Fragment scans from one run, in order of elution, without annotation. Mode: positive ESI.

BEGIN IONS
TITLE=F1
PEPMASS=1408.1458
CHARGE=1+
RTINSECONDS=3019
704.6845 100
703.7456 84
887.7566 69
886.8342 53
705.6414 23
888.7009 21
718.7271 4
686.6766 3
717.7318 3
685.6863 3
END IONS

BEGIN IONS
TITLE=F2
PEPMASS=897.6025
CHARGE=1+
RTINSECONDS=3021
703.6874 100
879.5369 55
712.7941 14
637.7144 10
763.0471 8
767.6926 8
714.6924 8
666.6088 8
655.6107 7
513.5704 6
END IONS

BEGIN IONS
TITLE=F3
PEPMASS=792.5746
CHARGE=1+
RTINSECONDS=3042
183.9625 100
651.5879 84
607.6440 72
774.6478 68
522.3844 57
385.3148 57
733.5807 46
734.6757 34
603.6512 19
606.6564 16
END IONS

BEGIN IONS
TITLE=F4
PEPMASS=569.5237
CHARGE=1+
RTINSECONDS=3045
491.9107 100
384.0990 91
201.9006 88
391.6630 84
313.0787 83
401.6506 82
215.8194 79
255.1012 79
338.1884 79
394.8184 77
END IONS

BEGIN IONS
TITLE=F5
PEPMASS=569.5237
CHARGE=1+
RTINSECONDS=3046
551.6900 100
550.8921 68
511.5673 64
552.6336 56
513.4008 23
525.5697 16
449.7272 14
429.2429 14
533.6412 13
549.9943 12
END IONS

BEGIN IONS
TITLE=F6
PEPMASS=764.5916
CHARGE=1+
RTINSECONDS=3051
706.6231 100
579.5859 60
623.5814 39
183.9982 22
578.6083 11
577.6005 7
666.6063 6
705.6807 4
552.4169 2
END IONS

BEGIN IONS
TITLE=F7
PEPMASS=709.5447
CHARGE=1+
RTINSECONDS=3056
184.0735 100
185.0772 38
186.0780 29
187.0816 3
125.0002 3
END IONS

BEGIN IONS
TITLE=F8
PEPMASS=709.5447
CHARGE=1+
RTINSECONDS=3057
184.0323 100
185.0222 38
186.0302 24
187.0652 3
END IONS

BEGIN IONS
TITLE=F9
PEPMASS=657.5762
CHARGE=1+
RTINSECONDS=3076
639.6093 100
599.5901 19
640.6497 16
621.8764 9
597.5889 8
601.4358 7
613.6401 6
539.5078 5
411.3007 5
541.6636 5
END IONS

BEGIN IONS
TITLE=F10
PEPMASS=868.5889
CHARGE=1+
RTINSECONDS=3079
286.9909 100
184.0736 83
207.9987 62
120.9664 21
146.9825 12
287.9940 12
258.0104 8
685.4291 7
485.2074 7
304.9978 7
END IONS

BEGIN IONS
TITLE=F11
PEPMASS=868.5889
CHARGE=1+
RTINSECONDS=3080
850.6928 100
683.6118 79
287.0280 79
809.7022 77
781.4604 71
661.6922 67
728.6302 55
783.6670 46
685.5305 35
810.7134 33
END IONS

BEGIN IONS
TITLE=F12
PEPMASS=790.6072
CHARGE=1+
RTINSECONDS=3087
732.6624 100
605.6642 50
649.6294 47
184.0204 21
604.7159 8
731.6993 6
772.6541 5
730.6011 5
603.6727 4
733.2994 3
END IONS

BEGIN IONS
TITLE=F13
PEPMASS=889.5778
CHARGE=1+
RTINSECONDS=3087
889.5762 100
184.0735 51
289.2536 43
629.5513 42
345.2792 36
726.5847 27
341.3053 24
660.3644 20
317.0636 19
271.2409 12
END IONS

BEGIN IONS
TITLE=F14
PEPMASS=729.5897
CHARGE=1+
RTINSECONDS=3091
183.9905 100
184.9811 11
712.6201 11
670.5143 10
671.5087 10
711.7519 2
END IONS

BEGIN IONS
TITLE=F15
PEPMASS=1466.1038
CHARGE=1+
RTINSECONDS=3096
733.6499 100
732.6655 59
734.6071 52
747.6569 13
746.6620 8
748.6324 8
916.7048 6
1407.1089 6
917.7473 4
915.7076 3
END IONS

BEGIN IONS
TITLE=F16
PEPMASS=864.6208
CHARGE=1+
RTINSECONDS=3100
184.0735 100
653.5519 17
146.9823 7
554.4811 5
220.7414 4
567.3613 4
234.0975 4
467.0729 4
99.9060 4
END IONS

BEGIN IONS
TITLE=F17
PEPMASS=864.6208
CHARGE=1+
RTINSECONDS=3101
806.6430 100
653.6375 37
679.6651 18
846.7734 11
540.7189 10
754.7034 6
805.0976 5
733.7156 5
847.8045 4
845.9367 4
END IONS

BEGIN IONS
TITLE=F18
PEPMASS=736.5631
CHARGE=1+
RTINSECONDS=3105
184.0735 100
186.0779 44
185.0772 39
187.0814 9
125.0001 3
END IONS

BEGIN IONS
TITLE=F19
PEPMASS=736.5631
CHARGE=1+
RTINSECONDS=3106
184.0086 100
185.0157 42
186.0127 41
186.9859 12
677.6030 9
718.6462 3
676.9926 2
END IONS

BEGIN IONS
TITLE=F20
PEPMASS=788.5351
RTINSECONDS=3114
603.5980 100
728.5764 11
729.5861 11
183.9903 4
690.5716 3
647.5891 3
END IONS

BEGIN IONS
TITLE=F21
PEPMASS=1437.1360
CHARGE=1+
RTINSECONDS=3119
732.6306 100
915.6599 91
705.6552 62
746.6561 9
916.6786 4
733.6008 3
719.7046 3
706.6729 2
888.6960 2
END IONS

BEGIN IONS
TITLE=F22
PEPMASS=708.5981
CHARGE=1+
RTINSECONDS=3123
184.0735 100
185.0771 35
186.0779 25
125.0000 4
187.0814 3
END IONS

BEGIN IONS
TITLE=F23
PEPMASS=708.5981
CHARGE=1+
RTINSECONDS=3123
183.9641 100
184.9518 40
185.9724 23
690.6382 4
689.6732 4
END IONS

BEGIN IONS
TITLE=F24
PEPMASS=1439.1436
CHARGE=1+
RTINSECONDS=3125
184.0735 100
125.0000 12
185.0772 11
98.9841 4
186.0779 2
END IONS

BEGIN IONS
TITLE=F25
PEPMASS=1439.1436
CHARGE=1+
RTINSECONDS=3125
733.6885 100
916.7194 100
732.7446 92
706.7393 70
915.7334 68
705.7522 56
917.7045 26
734.6595 23
707.7196 16
747.6965 9
END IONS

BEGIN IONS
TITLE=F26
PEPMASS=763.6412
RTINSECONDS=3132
184.0307 100
578.6528 81
524.4506 15
577.7047 11
665.6478 8
283.3260 7
480.5051 5
504.5520 4
476.3668 4
227.2003 4
END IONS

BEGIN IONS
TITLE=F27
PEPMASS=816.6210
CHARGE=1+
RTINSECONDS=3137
631.6522 100
757.5546 84
758.6409 75
183.9669 50
798.6401 19
630.7505 17
633.5813 16
799.6872 15
629.6733 14
675.6335 12
END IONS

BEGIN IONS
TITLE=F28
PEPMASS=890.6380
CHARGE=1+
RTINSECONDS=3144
833.7881 100
832.7892 18
806.8262 15
727.6371 10
873.8879 10
831.7050 9
874.8312 7
791.6334 6
830.8915 5
883.3450 4
END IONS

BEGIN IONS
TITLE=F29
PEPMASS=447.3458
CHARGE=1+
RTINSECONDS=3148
289.1009 100
141.0809 89
307.1994 46
85.0540 29
99.0302 25
148.9939 14
429.4539 4
167.0195 3
140.0554 2
END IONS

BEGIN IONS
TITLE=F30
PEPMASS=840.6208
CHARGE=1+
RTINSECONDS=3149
782.6974 100
655.6951 95
629.6547 17
654.6826 15
755.6874 14
781.7722 11
822.7856 9
781.0089 8
653.7073 8
699.4945 4
END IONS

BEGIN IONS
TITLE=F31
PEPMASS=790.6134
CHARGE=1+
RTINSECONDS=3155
183.9660 100
732.6018 58
605.6025 47
730.5590 31
591.6414 14
731.5791 12
524.3479 10
649.6565 9
604.6204 7
692.5951 5
END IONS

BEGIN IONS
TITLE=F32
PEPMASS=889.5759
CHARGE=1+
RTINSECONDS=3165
283.0193 100
284.0228 28
285.0238 16
607.5583 10
265.0090 7
203.0530 5
95.0854 5
606.5557 3
97.1011 3
109.1011 3
END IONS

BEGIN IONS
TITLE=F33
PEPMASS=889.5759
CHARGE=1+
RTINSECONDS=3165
282.9323 100
629.5828 68
607.6100 40
283.9493 30
284.9311 19
606.5739 14
628.6307 13
605.5254 10
627.6877 6
647.5667 6
END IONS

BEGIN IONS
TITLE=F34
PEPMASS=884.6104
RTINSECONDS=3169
824.5444 100
502.3595 36
628.3792 33
866.8125 15
478.4624 14
825.4770 12
504.5278 9
627.4435 7
866.1149 6
503.4700 6
END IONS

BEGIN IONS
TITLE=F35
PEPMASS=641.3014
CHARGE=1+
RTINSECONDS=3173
267.2572 100
624.3672 73
340.0254 43
623.6995 24
249.1965 8
622.0149 3
END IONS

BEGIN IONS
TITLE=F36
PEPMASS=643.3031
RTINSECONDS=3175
626.2362 100
267.2716 60
269.3055 28
342.0631 19
340.1429 15
624.6291 12
341.2025 9
151.1005 2
303.3434 2
END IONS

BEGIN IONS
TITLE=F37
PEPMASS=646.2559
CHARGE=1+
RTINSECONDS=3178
628.6602 100
627.5626 69
629.5944 41
583.7115 17
603.7427 15
610.8948 15
599.5414 12
360.4305 10
586.6236 10
342.1621 9
END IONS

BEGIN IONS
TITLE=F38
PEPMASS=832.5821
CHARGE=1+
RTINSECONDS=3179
772.6068 100
773.5995 97
183.9856 90
648.5875 21
649.6045 19
771.7704 12
647.6381 4
END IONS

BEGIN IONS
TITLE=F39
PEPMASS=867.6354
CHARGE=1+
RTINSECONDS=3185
809.6252 100
808.5687 27
656.7055 22
849.6911 18
807.5740 17
607.6896 10
606.7723 6
682.7059 6
851.1007 5
645.4205 5
END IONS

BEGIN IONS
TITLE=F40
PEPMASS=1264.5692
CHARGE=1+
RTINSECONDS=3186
1255.9113 100
584.5601 78
1247.1333 77
1136.4001 76
906.7241 69
1061.9886 65
900.8043 63
712.7021 62
1246.2084 55
1076.9998 55
END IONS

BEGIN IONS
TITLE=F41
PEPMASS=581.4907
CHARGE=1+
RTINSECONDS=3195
279.2618 100
563.5745 60
562.6164 20
525.2703 19
267.2957 15
564.4707 15
283.2859 10
523.5507 9
489.6645 8
199.1879 8
END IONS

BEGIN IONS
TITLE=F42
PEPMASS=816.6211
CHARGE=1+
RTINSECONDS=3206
605.6703 100
631.7319 50
675.6405 39
757.6517 30
184.0378 21
758.7355 17
630.6798 8
798.7977 7
799.7492 7
718.6713 6
END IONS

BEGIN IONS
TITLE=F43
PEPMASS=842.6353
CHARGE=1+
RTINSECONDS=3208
184.0169 100
657.6873 86
784.7141 46
783.6443 29
824.5897 19
656.7498 16
560.2632 7
631.7050 6
782.7131 6
655.6606 5
END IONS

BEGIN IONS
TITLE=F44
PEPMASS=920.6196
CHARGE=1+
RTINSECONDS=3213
902.8482 100
903.8553 61
862.6481 52
639.5670 40
287.1145 36
609.6567 31
901.9233 29
735.8893 27
860.7433 27
611.6907 26
END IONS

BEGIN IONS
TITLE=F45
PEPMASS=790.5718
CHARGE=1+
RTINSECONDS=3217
183.9933 100
605.6077 97
649.5535 18
550.3998 12
480.3748 2
END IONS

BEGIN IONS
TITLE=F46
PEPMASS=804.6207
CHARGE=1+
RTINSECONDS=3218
184.0735 100
621.4857 30
146.9820 14
605.5496 7
745.4788 5
221.0689 4
599.5037 3
END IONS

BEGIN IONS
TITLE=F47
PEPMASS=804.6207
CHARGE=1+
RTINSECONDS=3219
746.6498 100
745.5911 55
605.6690 45
621.5829 12
744.6560 11
184.0021 9
649.6013 4
619.7269 3
END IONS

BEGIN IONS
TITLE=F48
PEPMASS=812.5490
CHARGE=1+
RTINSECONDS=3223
146.9821 100
753.4842 99
629.4908 85
207.9985 65
184.0736 60
279.2686 26
627.5345 20
605.5518 18
341.3055 14
754.4888 13
END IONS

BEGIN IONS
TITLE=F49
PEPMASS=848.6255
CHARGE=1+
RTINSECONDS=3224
222.0142 100
649.5177 67
184.0736 32
627.5369 23
124.0373 16
120.9663 13
747.4921 13
341.3047 12
665.4423 6
667.5311 4
END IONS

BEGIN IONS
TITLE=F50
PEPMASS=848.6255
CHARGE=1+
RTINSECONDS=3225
747.5340 100
649.6048 44
663.6700 35
221.9146 29
790.6033 28
627.6329 11
830.6976 11
665.5997 10
789.5020 9
605.6749 8
END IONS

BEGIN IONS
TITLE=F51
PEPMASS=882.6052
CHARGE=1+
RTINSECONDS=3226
184.0735 100
284.2666 27
256.2353 25
255.2321 25
795.4908 23
504.3434 22
283.2632 22
502.3285 22
308.0045 18
478.3305 10
END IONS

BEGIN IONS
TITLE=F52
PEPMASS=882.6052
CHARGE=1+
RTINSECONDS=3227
822.5425 100
795.6637 48
502.4144 39
823.6317 36
504.4985 25
626.5041 25
256.2822 24
283.2093 23
255.2658 23
864.7954 22
END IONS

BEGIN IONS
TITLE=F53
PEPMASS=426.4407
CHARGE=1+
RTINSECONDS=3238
408.4941 100
296.3228 45
409.4492 35
170.1852 25
297.2354 8
380.4401 3
417.4364 3
325.3825 2
391.3864 2
383.4116 2
END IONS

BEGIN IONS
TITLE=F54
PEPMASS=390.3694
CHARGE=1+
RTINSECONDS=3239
372.3798 100
373.3860 51
166.0734 31
291.3282 27
330.3477 24
329.6738 18
362.4188 17
331.1848 16
382.2504 12
232.2647 12
END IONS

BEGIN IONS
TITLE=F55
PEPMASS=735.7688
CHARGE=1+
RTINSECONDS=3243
368.3893 100
184.0736 67
185.0772 12
186.0782 2
END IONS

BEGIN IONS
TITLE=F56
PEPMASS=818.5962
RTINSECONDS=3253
183.9543 100
759.5481 30
184.9576 28
633.6344 24
185.9704 11
551.3602 8
552.4318 7
635.5563 6
800.7460 5
758.6855 5
END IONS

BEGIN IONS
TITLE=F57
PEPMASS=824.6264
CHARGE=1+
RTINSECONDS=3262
639.7304 100
766.6711 55
625.5798 48
765.6329 33
742.7213 30
183.9967 23
611.6438 19
723.6024 13
806.6877 12
683.6022 12
END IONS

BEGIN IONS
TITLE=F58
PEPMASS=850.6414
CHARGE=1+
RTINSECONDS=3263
651.6355 100
729.5839 40
768.7369 29
749.6200 17
792.6831 16
832.6532 14
791.6904 11
665.7235 9
752.7070 9
221.9610 7
END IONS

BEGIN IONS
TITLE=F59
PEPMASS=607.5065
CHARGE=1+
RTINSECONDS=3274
279.2615 100
551.4116 17
589.5943 12
265.2152 6
309.2028 6
266.2542 6
267.2809 5
135.0210 4
291.3016 4
277.2168 3
END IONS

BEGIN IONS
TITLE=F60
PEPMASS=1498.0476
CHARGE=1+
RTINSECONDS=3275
766.6744 100
732.6937 90
767.7267 56
949.7327 52
950.7809 51
731.7195 45
749.6279 26
780.7180 25
750.6394 23
748.6749 22
END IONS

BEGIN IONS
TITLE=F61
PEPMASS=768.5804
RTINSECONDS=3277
184.0093 100
185.0037 22
709.5624 11
527.3849 8
185.9942 5
526.4336 4
528.4175 4
708.5889 3
481.4983 2
585.5328 2
END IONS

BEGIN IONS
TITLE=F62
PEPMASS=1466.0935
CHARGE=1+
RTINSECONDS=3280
734.6912 100
719.6278 82
747.6412 79
792.6550 71
732.6610 71
748.7585 56
735.7200 54
917.9097 51
918.7236 43
720.7250 41
END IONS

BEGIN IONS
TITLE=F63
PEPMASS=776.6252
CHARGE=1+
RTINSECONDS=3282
591.5751 100
577.5548 69
391.2758 31
390.2655 20
183.9350 19
392.2737 19
718.6163 16
758.6652 14
386.2931 11
635.5568 10
END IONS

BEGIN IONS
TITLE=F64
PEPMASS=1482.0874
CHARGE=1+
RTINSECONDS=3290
766.6139 100
740.7375 100
716.6078 92
764.6540 76
747.8453 69
734.7290 55
735.7446 47
705.6644 35
748.7007 32
746.7513 31
END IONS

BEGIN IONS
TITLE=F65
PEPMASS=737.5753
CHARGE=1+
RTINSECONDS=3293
184.0736 100
185.0772 36
186.0780 26
187.0814 3
125.0001 3
END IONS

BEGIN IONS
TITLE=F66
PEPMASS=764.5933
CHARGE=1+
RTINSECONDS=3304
184.0735 100
186.0780 43
185.0772 43
187.0814 10
125.0000 4
146.9820 3
705.4823 2
END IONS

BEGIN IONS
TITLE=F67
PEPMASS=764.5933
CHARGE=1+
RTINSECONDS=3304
184.0447 100
185.0078 50
186.0086 46
705.5889 39
187.0068 10
END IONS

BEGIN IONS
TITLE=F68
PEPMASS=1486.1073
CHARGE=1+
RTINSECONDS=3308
744.7932 100
718.6642 77
742.7252 43
768.6621 42
782.6826 30
743.6017 17
667.6053 10
756.7934 8
726.8807 8
758.6971 8
END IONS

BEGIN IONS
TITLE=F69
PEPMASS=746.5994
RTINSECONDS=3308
703.5312 100
184.0073 68
605.5861 19
184.9912 13
386.2655 9
623.5820 7
481.2869 5
185.9958 4
463.2687 2
END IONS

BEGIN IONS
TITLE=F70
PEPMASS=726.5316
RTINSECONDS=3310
365.2898 100
364.2989 85
362.2927 38
366.2802 37
707.6226 30
708.6002 28
361.2827 23
363.2983 19
601.5695 13
667.6060 6
END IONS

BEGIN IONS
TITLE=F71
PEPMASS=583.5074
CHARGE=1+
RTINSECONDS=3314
279.2499 100
565.5277 29
269.2102 18
285.1851 13
491.4974 13
203.1147 10
509.5157 9
267.1979 7
287.2343 6
277.3297 6
END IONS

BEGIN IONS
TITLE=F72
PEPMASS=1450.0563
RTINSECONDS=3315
725.5876 100
724.6295 66
726.5385 53
364.2396 37
948.8447 25
365.3098 22
361.2709 14
947.8838 14
584.5826 12
362.3037 10
END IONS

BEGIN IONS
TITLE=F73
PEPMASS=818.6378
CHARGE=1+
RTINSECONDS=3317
184.0024 100
759.6218 38
760.6806 37
633.6549 9
552.4248 8
758.6305 6
677.6865 5
635.6396 3
506.5432 2
END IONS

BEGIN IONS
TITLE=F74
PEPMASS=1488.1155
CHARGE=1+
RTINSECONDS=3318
744.7133 100
718.6503 43
782.7394 43
728.9025 40
758.7633 37
1204.8721 37
1445.1953 36
774.9921 31
769.7087 23
770.7709 21
END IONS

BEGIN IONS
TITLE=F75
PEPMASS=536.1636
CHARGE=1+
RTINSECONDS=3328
281.0518 100
299.0622 78
415.0378 54
149.0452 50
344.9771 18
341.0184 15
221.0849 14
359.0294 13
147.0660 13
326.9665 12
END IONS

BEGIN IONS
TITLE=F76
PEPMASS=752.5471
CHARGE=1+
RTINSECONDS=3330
365.3181 100
364.3156 77
734.6792 61
388.3600 53
366.3071 51
391.3150 50
389.3629 43
390.3390 36
693.5813 35
387.3524 30
END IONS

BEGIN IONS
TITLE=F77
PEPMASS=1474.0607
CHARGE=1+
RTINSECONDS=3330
750.8853 100
751.7354 70
364.2953 49
387.4069 41
724.6420 36
725.6117 30
365.2814 25
745.6876 22
973.9131 22
390.4618 21
END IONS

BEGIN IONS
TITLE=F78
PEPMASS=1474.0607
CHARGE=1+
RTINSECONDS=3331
750.6567 100
724.6124 69
364.3736 61
744.6783 30
387.3814 24
390.3500 23
609.5864 19
972.9749 16
583.6797 15
361.3836 15
END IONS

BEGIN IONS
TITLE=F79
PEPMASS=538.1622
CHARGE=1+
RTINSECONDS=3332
283.0489 100
417.0355 91
281.0518 83
149.0452 81
301.0598 72
299.0621 67
282.0522 41
300.0626 33
151.0419 24
346.9745 23
END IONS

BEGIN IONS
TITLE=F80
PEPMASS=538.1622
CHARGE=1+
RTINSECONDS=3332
521.2210 100
505.1930 56
283.0481 18
281.0633 14
520.3058 9
282.0608 8
301.0548 5
299.0681 4
504.2574 4
END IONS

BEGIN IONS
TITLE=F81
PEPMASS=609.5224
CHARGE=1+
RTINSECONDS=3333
279.2353 100
591.5960 31
305.2574 23
311.1876 9
269.1587 7
213.1726 5
517.5124 5
277.2628 5
573.5074 4
261.2717 4
END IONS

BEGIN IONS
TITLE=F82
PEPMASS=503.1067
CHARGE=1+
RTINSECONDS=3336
149.0451 100
281.0517 81
299.0621 61
344.9769 43
326.9665 27
147.0659 25
221.0848 24
415.0374 24
341.0184 16
359.0292 13
END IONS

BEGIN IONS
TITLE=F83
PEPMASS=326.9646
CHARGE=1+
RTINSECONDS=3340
251.0636 100
309.2750 94
308.3606 91
175.0535 21
299.1453 20
245.0520 20
183.1835 20
310.3642 18
133.0948 14
171.8595 13
END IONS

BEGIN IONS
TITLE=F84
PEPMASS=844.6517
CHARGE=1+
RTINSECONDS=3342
184.0736 100
785.5386 16
146.9822 13
661.5443 10
465.1811 3
733.2672 3
458.6598 3
340.3641 3
125.0000 3
668.5284 3
END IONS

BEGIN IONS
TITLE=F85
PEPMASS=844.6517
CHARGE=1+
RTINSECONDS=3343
786.6666 100
785.6143 75
659.6389 18
784.6131 17
184.0295 7
661.6615 6
826.6382 5
END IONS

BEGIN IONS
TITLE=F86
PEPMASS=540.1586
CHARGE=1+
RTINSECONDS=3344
283.0488 100
301.0594 80
419.0330 68
149.0450 62
151.0418 48
285.0464 40
284.0494 32
303.0566 30
281.0515 29
302.0598 29
END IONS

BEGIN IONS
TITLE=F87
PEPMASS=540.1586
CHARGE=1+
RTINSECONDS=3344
523.1241 100
507.1661 47
283.0620 14
285.0801 8
521.7390 7
506.3628 5
284.0371 5
282.1369 5
301.0606 4
281.0961 4
END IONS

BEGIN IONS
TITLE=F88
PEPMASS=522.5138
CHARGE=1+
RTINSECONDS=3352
265.2725 100
264.2694 58
266.2757 43
283.2830 28
282.2800 18
253.2727 14
284.2863 10
252.2692 9
254.2763 4
504.5059 3
END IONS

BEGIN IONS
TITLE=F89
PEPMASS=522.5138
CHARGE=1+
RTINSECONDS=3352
265.3205 100
504.4852 28
266.2229 17
283.3448 14
END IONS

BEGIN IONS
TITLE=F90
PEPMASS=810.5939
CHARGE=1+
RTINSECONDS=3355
750.7515 100
751.5955 24
626.7282 20
750.0854 19
184.0833 9
627.7028 6
625.7202 3
END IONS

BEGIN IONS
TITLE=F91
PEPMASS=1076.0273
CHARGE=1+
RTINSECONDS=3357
806.9130 100
498.4130 31
499.4206 30
807.7922 30
1057.8926 19
808.7861 15
465.4202 12
809.8285 11
603.6060 10
1033.4504 7
END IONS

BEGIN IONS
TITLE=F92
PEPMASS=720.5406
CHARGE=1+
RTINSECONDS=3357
184.0735 100
185.0772 15
579.5266 12
186.0779 4
124.9999 2
END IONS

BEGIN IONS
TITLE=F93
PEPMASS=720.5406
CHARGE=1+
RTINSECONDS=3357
579.5854 100
183.9911 33
578.6281 20
577.5887 12
184.9966 5
END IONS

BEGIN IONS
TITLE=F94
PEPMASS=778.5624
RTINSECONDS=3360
719.4991 100
388.2932 73
389.2964 60
146.9820 51
387.2905 36
184.0737 30
573.5257 23
595.5052 18
95.0854 11
391.2817 10
END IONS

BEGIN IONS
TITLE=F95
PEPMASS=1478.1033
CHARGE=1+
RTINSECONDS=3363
718.6049 100
760.6772 71
732.8180 24
692.5291 16
786.7643 16
774.7362 14
943.7306 7
761.6707 7
744.6616 6
746.7455 6
END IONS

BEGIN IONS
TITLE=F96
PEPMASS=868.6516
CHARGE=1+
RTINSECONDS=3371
810.7267 100
809.6340 37
683.7230 35
783.7863 19
808.6558 17
850.7200 16
685.6031 12
464.5494 7
207.8807 7
586.3172 6
END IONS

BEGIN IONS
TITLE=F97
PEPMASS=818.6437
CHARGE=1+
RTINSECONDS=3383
677.6097 100
759.5949 37
184.0100 19
758.6193 9
633.6315 5
552.4108 3
760.6379 2
END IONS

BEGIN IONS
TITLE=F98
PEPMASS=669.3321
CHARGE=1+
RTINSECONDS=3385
295.2889 100
652.3425 59
340.0201 34
651.6219 13
277.2383 12
650.4280 3
294.2788 2
END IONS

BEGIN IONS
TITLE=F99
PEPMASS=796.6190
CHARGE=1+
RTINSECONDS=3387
184.0503 100
737.6487 70
613.6608 16
184.9744 12
736.8624 5
655.6776 3
END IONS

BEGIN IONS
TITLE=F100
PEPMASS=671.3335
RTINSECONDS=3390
654.2964 100
295.2564 93
297.3647 48
296.2958 38
342.0246 36
340.1165 17
653.0453 16
277.3062 14
341.0037 13
278.3302 7
END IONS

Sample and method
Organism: Homo sapiens
Mass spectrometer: LTQ Orbitrap Velos
Study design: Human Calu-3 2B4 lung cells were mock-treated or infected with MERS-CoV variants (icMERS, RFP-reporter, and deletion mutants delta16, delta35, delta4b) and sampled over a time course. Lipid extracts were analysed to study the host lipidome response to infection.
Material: Calu-3 2B4 cells
Treatment: MERS-CoV delta35 mutant infection
Method: lipidomics, positive mode
Time: 24 hours
Study: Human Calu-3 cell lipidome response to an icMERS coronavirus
